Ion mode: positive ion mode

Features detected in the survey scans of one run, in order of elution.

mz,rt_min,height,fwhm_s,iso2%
241.890,6.35,1.2e1,4,-
110.020,6.37,2.3e1,3,-
457.111,6.37,2.2e1,6,-
476.138,6.37,1.4e1,4,-
156.968,6.38,1.1e1,5,-
810.273,6.40,4.4e1,4,-
159.969,6.40,1.4e1,10,-
102.015,6.40,1.2e1,12,-
418.072,6.41,1.5e1,4,-
659.111,6.41,1.3e1,4,-
802.213,6.42,4.9e1,6,-
832.151,6.42,3.6e1,4,-
824.303,6.42,3.1e1,5,-
806.180,6.42,2.8e1,4,-
556.155,6.43,4.4e1,6,-
177.055,6.43,4.1e1,2,-
779.222,6.43,3.1e1,5,-
760.206,6.43,2.8e1,5,-
879.161,6.43,1.9e1,3,-
833.165,6.43,1.8e1,4,-
818.195,6.44,1.9e1,4,-
804.210,6.44,1.7e1,5,-
158.001,6.44,3.1e1,7,-
114.972,6.44,1.5e1,12,-
139.993,6.47,1.8e1,10,-
729.193,6.48,4.5e1,5,-
729.204,6.49,4.8e1,4,-
186.960,6.49,5.0e1,8,-
158.006,6.49,2.6e1,7,-
405.126,6.49,2.6e1,4,-
171.997,6.52,2.6e1,5,-
141.963,6.53,5.0e1,5,-
143.964,6.53,1.2e1,5,-
1461.309,6.53,1.0e1,5,-
145.929,6.55,1.9e1,6,-
158.002,6.58,3.1e1,17,-
156.973,6.58,1.9e1,6,-
102.013,6.58,1.5e1,8,-
331.089,6.58,9.1e0,5,-
699.208,6.59,2.3e1,4,-
